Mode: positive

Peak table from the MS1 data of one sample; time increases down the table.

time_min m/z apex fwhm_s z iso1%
2.93 583.798 2.2e4 2 2 44
2.93 394.858 1.7e4 2 3 55
2.93 591.786 1.4e4 2 1 23
2.93 602.776 5.7e3 2 - -
2.93 304.212 3.4e3 2 - -
2.93 583.291 1.6e4 2 1 60
2.93 487.389 1.1e4 2 1 31
2.93 575.306 1.1e4 3 2 70
2.93 492.291 7.0e3 3 2 50
2.93 564.562 5.9e3 1 - -
2.93 177.952 5.6e3 38 - -
2.93 244.197 5.1e3 2 - -
2.93 401.847 4.9e3 2 - -
2.93 594.791 4.8e3 3 2 59
2.93 661.325 4.7e3 2 - -
2.93 422.220 4.2e3 1 - -
2.93 421.967 4.2e3 2 - -
2.93 602.268 4.1e3 1 - -
2.93 594.282 4.0e3 3 - -
2.94 532.619 1.0e4 2 3 100
2.94 383.874 4.0e3 2 - -
2.94 756.366 3.5e3 2 2 96
2.94 528.514 3.7e3 2 - -
2.95 610.841 2.1e4 2 2 65
2.95 448.210 1.9e4 2 3 70
2.95 618.813 1.6e4 2 2 67
2.95 514.804 1.4e4 2 2 57
2.95 255.942 1.1e4 4 - -
2.95 441.269 6.4e3 2 - -
2.95 629.805 5.7e3 2 2 64
2.95 621.832 5.6e3 3 2 61
2.95 218.148 4.8e3 5 - -
2.95 600.088 4.1e3 1 - -
2.95 309.915 3.9e3 3 - -
2.95 637.786 3.9e3 1 - -
2.95 407.888 3.9e3 2 3 49
2.95 433.964 3.8e3 2 2 58
2.95 425.859 3.5e3 2 - -
2.95 460.861 3.4e3 2 - -
2.95 413.552 7.5e3 2 - -
2.95 425.532 5.2e3 3 - -
2.95 671.808 5.1e3 2 - -
2.95 434.221 4.3e3 2 - -
2.96 393.868 6.0e3 2 3 67
2.96 499.890 3.7e3 2 - -
2.96 265.370 1.0e4 2 - -
2.96 487.352 6.1e3 1 - -
2.96 441.509 6.0e3 2 2 52
2.96 358.272 5.4e3 2 - -
2.96 588.346 5.1e3 2 3 84
2.96 257.975 4.2e3 5 - -
2.96 218.974 3.9e3 3 - -
2.96 686.357 3.7e3 3 - -
2.96 504.256 3.5e3 2 2 57
2.97 244.181 1.3e4 2 - -
2.97 417.551 7.7e3 2 - -
2.97 417.878 5.5e3 3 3 44
2.97 564.356 1.4e4 1 - -
2.97 569.312 7.3e3 2 - -
2.97 625.818 3.7e3 2 - -
2.98 515.939 1.0e4 2 3 82
2.98 459.982 8.9e3 3 - -
2.98 279.092 7.9e3 3 1 20
2.98 498.264 6.6e3 2 - -
2.98 687.382 4.4e3 1 - -
2.99 611.969 1.4e4 2 3 119
2.99 458.598 5.0e3 2 3 83
2.99 498.020 4.3e3 2 - -
2.99 469.219 3.7e3 2 - -
3.00 437.253 1.1e4 2 2 37
3.00 255.942 1.1e4 9 - -
3.00 664.665 6.3e3 2 3 108
3.00 485.287 4.2e3 3 3 72
3.00 218.977 4.0e3 1 - -
3.00 436.752 8.4e3 3 - -
3.00 508.797 4.9e3 3 2 75
3.00 438.241 3.5e3 2 - -
3.01 660.342 3.6e3 2 - -
3.01 651.315 3.5e3 3 - -
3.02 316.053 2.0e4 2 - -
3.02 188.919 1.4e4 1 - -
3.02 231.907 9.1e3 18 - -
3.02 280.094 7.5e3 2 - -
3.02 622.825 3.4e3 2 - -
3.02 255.945 1.2e4 6 - -
3.03 472.770 1.2e4 3 2 54
3.03 513.801 7.3e3 2 2 50
3.03 464.275 4.7e3 2 - -
3.03 554.285 1.6e4 2 - -
3.03 554.619 7.8e3 2 - -
3.03 608.384 7.8e3 2 1 31
3.03 562.633 7.0e3 2 3 85
3.03 830.418 5.1e3 3 2 94
3.03 566.600 4.9e3 2 3 81
3.03 425.456 3.5e3 2 - -
3.03 784.354 3.5e3 3 2 63
3.04 547.766 7.2e3 2 - -
3.04 154.989 4.0e3 19 - -
3.04 154.993 3.7e3 2 - -
3.04 644.331 3.4e3 3 - -
3.05 643.322 1.0e4 2 3 112
3.05 646.845 6.4e3 2 2 82
3.05 257.975 4.4e3 6 - -
3.05 548.925 3.4e3 2 - -
3.06 520.266 6.9e3 2 3 77
3.06 526.804 3.8e3 2 2 65
3.07 218.151 4.9e3 3 - -
3.07 609.806 3.7e3 3 - -
3.08 588.873 1.7e4 2 2 66
3.08 836.906 9.8e3 2 2 84
3.08 443.774 7.5e3 2 2 43
3.08 552.950 6.0e3 2 3 96
3.08 570.925 5.4e3 2 3 95
3.08 628.323 4.3e3 2 - -
3.08 481.570 4.1e3 2 - -
3.08 621.841 3.8e3 2 2 74
3.08 817.936 1.9e4 2 2 95
3.08 829.420 7.5e3 2 - -
3.08 545.624 4.3e3 2 3 95
3.08 736.887 3.7e3 3 2 87
3.08 428.695 3.4e3 2 - -
3.09 557.328 1.0e4 3 - -
3.09 627.642 7.9e3 3 3 103
3.09 557.657 4.1e3 3 - -
3.09 541.784 8.5e3 2 2 68
3.09 558.827 6.0e3 2 - -
3.09 652.411 5.2e3 2 - -
3.09 326.065 3.7e3 2 - -
3.09 466.761 3.3e3 2 - -
3.10 272.933 7.4e3 5 - -
3.10 443.010 6.9e3 3 - -
3.10 638.841 4.9e3 2 - -
3.10 218.148 4.7e3 4 - -
3.10 559.837 4.7e3 3 2 65
3.10 539.295 4.4e3 2 - -
3.10 590.012 3.3e3 2 3 81
3.11 243.206 1.4e4 3 - -
3.11 399.197 1.3e4 2 - -
3.11 593.821 6.3e3 3 2 76
3.11 442.759 6.0e3 3 2 64
3.11 435.015 4.0e3 2 - -
3.11 435.260 3.5e3 2 - -
3.11 663.970 3.4e3 2 - -
3.11 664.316 3.3e3 2 - -
3.11 651.322 1.6e4 2 3 103
3.11 598.977 1.3e4 2 3 75
3.11 548.052 6.0e3 2 2 39
3.11 547.804 4.3e3 2 2 89
3.11 486.788 4.1e3 2 2 55
3.11 218.974 3.7e3 5 - -
3.11 639.816 3.5e3 2 2 93
3.11 458.973 3.3e3 2 - -
3.12 451.218 7.7e3 2 - -
3.12 498.236 4.1e3 2 - -
3.12 498.484 3.9e3 2 - -
3.12 427.232 3.8e3 2 - -
3.12 569.301 3.3e3 2 - -
3.12 556.322 2.5e4 2 3 72
3.12 675.632 2.3e4 2 3 107
3.12 655.884 6.5e3 2 2 84
3.12 688.616 5.3e3 2 3 70
3.12 516.463 5.3e3 2 - -
3.12 326.826 5.1e3 2 3 69
3.12 426.982 4.2e3 2 - -
3.12 489.740 3.9e3 1 - -
3.12 489.321 3.6e3 3 - -
3.13 936.136 1.5e4 2 - -
3.13 935.986 1.5e4 2 1 16
3.13 936.276 1.4e4 3 - -
3.13 638.377 9.2e3 2 - -
3.13 516.714 4.8e3 2 - -
3.13 516.971 4.5e3 2 - -
3.13 567.274 4.1e3 3 1 39
3.13 819.240 3.8e3 2 - -
3.13 680.361 3.3e3 1 - -
3.13 936.422 1.1e4 3 - -
3.13 935.847 1.1e4 3 1 29
3.13 475.728 7.7e3 3 2 56
3.13 936.560 7.7e3 3 - -
3.13 912.503 6.8e3 3 1 52
3.13 935.699 5.8e3 3 1 73
3.13 317.489 4.9e3 3 3 53
3.14 675.359 5.4e3 2 - -
3.14 693.369 4.5e3 2 2 65
3.14 467.745 4.0e3 3 2 46
3.14 273.166 1.2e4 4 - -
3.14 713.686 1.1e4 2 3 119
3.14 848.953 3.8e3 2 2 83
3.14 545.002 3.6e3 2 - -
3.15 260.185 9.0e3 2 - -
3.15 217.104 7.0e3 4 - -
3.15 716.378 5.8e3 2 1 41
3.15 444.264 5.5e3 2 - -
3.15 177.953 5.4e3 63 - -
3.15 573.307 5.1e3 3 - -
3.15 167.549 4.8e3 123 - -
3.15 545.258 4.7e3 2 - -
3.15 573.512 3.9e3 2 - -
3.15 784.795 3.6e3 2 - -
3.15 301.073 3.5e3 71 - -
